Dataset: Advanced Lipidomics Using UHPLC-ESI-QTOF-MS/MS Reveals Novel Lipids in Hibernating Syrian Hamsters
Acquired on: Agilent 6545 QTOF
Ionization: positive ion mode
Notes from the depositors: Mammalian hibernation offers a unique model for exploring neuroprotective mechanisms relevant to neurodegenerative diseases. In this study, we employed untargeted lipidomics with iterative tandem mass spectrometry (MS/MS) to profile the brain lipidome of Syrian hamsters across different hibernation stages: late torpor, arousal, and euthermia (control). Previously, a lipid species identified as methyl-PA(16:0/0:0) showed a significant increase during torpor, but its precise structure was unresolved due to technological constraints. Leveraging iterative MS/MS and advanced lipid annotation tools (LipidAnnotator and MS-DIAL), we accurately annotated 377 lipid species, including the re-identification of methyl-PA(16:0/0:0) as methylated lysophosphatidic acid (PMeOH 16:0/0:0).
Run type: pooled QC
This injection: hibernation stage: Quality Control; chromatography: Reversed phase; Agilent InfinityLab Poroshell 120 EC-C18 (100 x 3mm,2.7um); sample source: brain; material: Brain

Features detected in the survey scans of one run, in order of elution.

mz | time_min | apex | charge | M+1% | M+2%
119.036 | 0.79 | 9.6e2 | - | - | -
272.952 | 0.79 | 9.1e2 | - | - | -
459.308 | 0.79 | 8.9e2 | - | - | -
233.937 | 0.79 | 7.8e2 | - | - | -
188.070 | 0.80 | 3.6e3 | - | - | -
192.040 | 0.80 | 3.2e3 | - | - | -
212.852 | 0.80 | 3.1e3 | - | - | -
176.876 | 0.80 | 2.7e3 | - | - | -
336.949 | 0.80 | 2.3e3 | - | - | -
160.902 | 0.80 | 1.8e3 | - | - | -
239.085 | 0.80 | 1.5e3 | - | - | -
166.054 | 0.80 | 1.4e3 | - | - | -
226.181 | 0.80 | 1.0e3 | - | - | -
106.050 | 0.80 | 8.8e2 | - | - | -
174.896 | 0.80 | 8.8e2 | - | - | -
214.850 | 0.80 | 8.4e2 | - | - | -
282.147 | 0.80 | 8.0e2 | - | - | -
166.086 | 0.82 | 8.2e3 | - | - | -
241.998 | 0.82 | 3.5e3 | - | - | -
196.878 | 0.82 | 3.3e3 | - | - | -
298.994 | 0.82 | 3.1e3 | - | - | -
252.159 | 0.82 | 3.0e3 | 1 | 28 | -
103.055 | 0.82 | 2.5e3 | - | - | -
150.055 | 0.82 | 2.1e3 | - | - | -
226.024 | 0.82 | 2.0e3 | - | - | -
262.083 | 0.82 | 1.7e3 | - | - | -
107.050 | 0.82 | 1.4e3 | - | - | -
329.102 | 0.82 | 1.2e3 | - | - | -
378.215 | 0.82 | 1.1e3 | - | - | -
461.158 | 0.82 | 1.0e3 | - | - | -
259.985 | 0.82 | 1.0e3 | - | - | -
509.178 | 0.82 | 8.0e2 | - | - | -
329.004 | 0.82 | 7.4e2 | - | - | -
495.198 | 0.82 | 7.4e2 | - | - | -
222.029 | 0.84 | 8.8e3 | 1 | 9 | 10
477.189 | 0.84 | 2.3e3 | 1 | 34 | -
241.107 | 0.84 | 2.1e3 | - | - | -
459.178 | 0.84 | 1.9e3 | - | - | -
445.162 | 0.84 | 1.8e3 | - | - | -
429.167 | 0.84 | 1.6e3 | - | - | -
493.184 | 0.84 | 1.4e3 | - | - | -
475.173 | 0.84 | 1.3e3 | - | - | -
126.105 | 0.84 | 1.3e3 | - | - | -
125.000 | 0.84 | 1.3e3 | - | - | -
109.076 | 0.84 | 1.3e3 | - | - | -
479.203 | 0.84 | 1.1e3 | - | - | -
447.178 | 0.84 | 1.0e3 | - | - | -
441.189 | 0.84 | 1.0e3 | - | - | -
485.287 | 0.84 | 1.0e3 | - | - | -
152.071 | 0.84 | 9.6e2 | - | - | -
327.141 | 0.84 | 9.6e2 | - | - | -
491.168 | 0.84 | 8.7e2 | - | - | -
331.117 | 0.85 | 5.5e3 | - | - | -
206.055 | 0.85 | 5.2e3 | 1 | 8 | -
293.162 | 0.85 | 4.7e3 | - | - | -
351.214 | 0.85 | 4.0e3 | - | - | -
461.193 | 0.85 | 2.9e3 | 1 | 25 | -
463.208 | 0.85 | 1.5e3 | - | - | -
431.184 | 0.85 | 1.5e3 | - | - | -
260.197 | 0.85 | 1.2e3 | - | - | -
277.177 | 0.85 | 1.0e3 | - | - | -
413.172 | 0.85 | 9.7e2 | - | - | -
199.085 | 0.85 | 9.1e2 | - | - | -
203.148 | 0.87 | 4.8e3 | 1 | 10 | -
292.196 | 0.87 | 1.6e3 | - | - | -
415.188 | 0.87 | 1.2e3 | - | - | -
213.075 | 0.87 | 1.1e3 | - | - | -
443.184 | 0.87 | 1.0e3 | - | - | -
192.124 | 0.87 | 9.0e2 | - | - | -
215.140 | 0.87 | 7.7e2 | - | - | -
189.134 | 0.89 | 3.4e3 | - | - | -
555.364 | 0.89 | 3.0e3 | - | - | -
325.219 | 0.89 | 1.2e3 | - | - | -
369.132 | 0.89 | 1.1e3 | - | - | -
407.184 | 0.89 | 1.1e3 | - | - | -
235.167 | 0.89 | 8.3e2 | - | - | -
144.102 | 0.90 | 4.6e3 | - | - | -
298.178 | 0.90 | 2.4e3 | - | - | -
178.108 | 0.90 | 2.1e3 | - | - | -
439.210 | 0.90 | 1.9e3 | - | - | -
384.295 | 0.90 | 1.4e3 | - | - | -
301.218 | 0.90 | 1.4e3 | - | - | -
389.233 | 0.90 | 1.2e3 | 1 | 40 | -
391.189 | 0.90 | 1.1e3 | - | - | -
176.122 | 0.92 | 6.5e3 | - | - | -
161.129 | 0.92 | 3.7e3 | - | - | -
228.195 | 0.92 | 3.3e3 | - | - | -
445.199 | 0.92 | 2.7e3 | 1 | 28 | -
429.204 | 0.92 | 2.1e3 | - | - | -
318.276 | 0.92 | 1.7e3 | - | - | -
433.273 | 0.92 | 1.5e3 | 1 | 40 | -
453.189 | 0.92 | 1.4e3 | - | - | -
397.178 | 0.92 | 1.3e3 | - | - | -
405.225 | 0.92 | 1.1e3 | - | - | -
463.280 | 0.92 | 9.9e2 | - | - | -
341.210 | 0.92 | 9.8e2 | - | - | -
335.223 | 0.92 | 9.8e2 | - | - | -
447.212 | 0.92 | 9.5e2 | - | - | -
451.280 | 0.92 | 8.1e2 | - | - | -
421.199 | 0.94 | 3.1e3 | 1 | 21 | -
365.232 | 0.94 | 2.4e3 | 1 | 23 | -
442.337 | 0.94 | 2.1e3 | - | - | -
180.904 | 0.94 | 1.8e3 | - | - | -
481.291 | 0.94 | 1.4e3 | 1 | 43 | -
231.172 | 0.94 | 8.6e2 | - | - | -
416.264 | 0.94 | 8.1e2 | - | - | -
197.101 | 0.94 | 7.4e2 | - | - | -
485.358 | 0.95 | 8.6e3 | 1 | 27 | -
243.183 | 0.95 | 3.2e3 | - | - | -
417.274 | 0.95 | 2.0e3 | 1 | 41 | -
437.194 | 0.95 | 1.9e3 | 1 | 27 | -
228.179 | 0.95 | 1.4e3 | - | - | -
423.214 | 0.95 | 1.4e3 | - | - | -
449.264 | 0.95 | 1.3e3 | - | - | -
371.222 | 0.95 | 1.1e3 | - | - | -
425.264 | 0.95 | 1.1e3 | - | - | -
427.188 | 0.95 | 1.1e3 | - | - | -
435.179 | 0.95 | 1.0e3 | - | - | -
399.192 | 0.95 | 8.9e2 | - | - | -
130.096 | 0.97 | 3.5e3 | - | - | -
445.233 | 0.97 | 3.0e3 | - | - | -
457.290 | 0.97 | 2.0e3 | - | - | -
419.184 | 0.97 | 1.0e3 | - | - | -
381.227 | 0.97 | 1.0e3 | - | - | -
398.313 | 0.99 | 4.5e3 | - | - | -
447.286 | 0.99 | 1.6e3 | 1 | 38 | -
439.280 | 0.99 | 1.6e3 | - | - | -
363.217 | 0.99 | 1.1e3 | - | - | -
359.220 | 0.99 | 1.0e3 | - | - | -
177.125 | 0.99 | 9.9e2 | - | - | -
443.343 | 0.99 | 8.0e2 | - | - | -
455.275 | 1.00 | 1.8e3 | 1 | 32 | -
423.286 | 1.00 | 1.4e3 | - | - | -
435.282 | 1.00 | 1.4e3 | - | - | -
347.222 | 1.00 | 1.1e3 | - | - | -
375.193 | 1.00 | 9.4e2 | - | - | -
202.217 | 1.00 | 9.3e2 | - | - | -
403.188 | 1.00 | 8.2e2 | - | - | -
353.211 | 1.00 | 8.0e2 | - | - | -
148.097 | 1.05 | 8.3e3 | - | - | -
223.116 | 1.05 | 5.2e3 | - | - | -
189.160 | 1.05 | 2.4e3 | 1 | 16 | -
158.092 | 1.05 | 1.9e3 | - | - | -
188.175 | 1.07 | 9.8e2 | - | - | -
489.296 | 1.09 | 7.8e3 | 1 | 36 | -
281.138 | 1.09 | 5.2e3 | - | - | -
453.168 | 1.09 | 5.1e3 | 1 | 24 | -
460.270 | 1.09 | 3.6e3 | - | - | -
135.080 | 1.09 | 3.2e3 | - | - | -
574.338 | 1.09 | 2.2e3 | 1 | 30 | -
295.118 | 1.09 | 2.1e3 | - | - | -
147.113 | 1.09 | 1.9e3 | - | - | -
516.332 | 1.09 | 1.8e3 | - | - | -
397.202 | 1.09 | 1.7e3 | - | - | -
524.277 | 1.09 | 1.7e3 | 1 | 36 | -
562.337 | 1.09 | 1.6e3 | - | - | -
560.327 | 1.09 | 1.5e3 | - | - | -
488.300 | 1.09 | 1.3e3 | - | - | -
548.321 | 1.09 | 1.2e3 | - | - | -
111.075 | 1.09 | 1.2e3 | - | - | -
511.281 | 1.09 | 1.0e3 | - | - | -
502.281 | 1.09 | 9.1e2 | - | - | -
502.315 | 1.09 | 8.8e2 | - | - | -
107.086 | 1.09 | 7.6e2 | - | - | -
400.270 | 1.10 | 8.9e2 | - | - | -
330.227 | 1.14 | 2.1e3 | - | - | -
305.000 | 1.14 | 1.6e3 | - | - | -
132.101 | 1.14 | 1.1e3 | - | - | -
300.199 | 1.15 | 8.9e3 | 2 | 30 | -
327.232 | 1.15 | 7.2e3 | 1 | 23 | -
383.199 | 1.15 | 2.2e3 | 1 | 29 | 21
144.927 | 1.15 | 1.4e3 | - | - | -
419.775 | 1.17 | 1.5e3 | - | - | -
295.225 | 1.17 | 8.9e2 | - | - | -
500.277 | 1.19 | 1.7e3 | 1 | 36 | -
200.176 | 1.19 | 1.1e3 | - | - | -
427.315 | 1.19 | 9.9e2 | 1 | 36 | -
419.288 | 1.19 | 8.2e2 | - | - | -
350.326 | 1.19 | 7.9e2 | - | - | -
130.087 | 1.20 | 2.6e3 | - | - | -
157.080 | 1.20 | 1.9e3 | - | - | -
367.225 | 1.20 | 1.8e3 | - | - | -
202.886 | 1.20 | 1.0e3 | - | - | -
481.411 | 1.22 | 3.5e3 | - | - | -
449.301 | 1.22 | 3.5e3 | 1 | 32 | -
339.232 | 1.22 | 2.5e3 | - | - | -
465.296 | 1.22 | 2.1e3 | 1 | 36 | -
423.357 | 1.22 | 1.2e3 | - | - | -
355.227 | 1.22 | 1.1e3 | - | - | -
272.259 | 1.22 | 9.2e2 | - | - | -
178.108 | 1.22 | 9.1e2 | - | - | -
357.242 | 1.24 | 2.3e3 | - | - | -
538.350 | 1.24 | 1.5e3 | - | - | -
413.210 | 1.24 | 1.2e3 | - | - | -
358.245 | 1.24 | 9.2e2 | - | - | -
554.344 | 1.24 | 8.4e2 | - | - | -
304.300 | 1.25 | 7.8e3 | - | - | -
433.306 | 1.25 | 6.6e3 | 1 | 28 | -
425.301 | 1.25 | 5.3e3 | 1 | 32 | -
401.348 | 1.25 | 2.9e3 | - | - | -
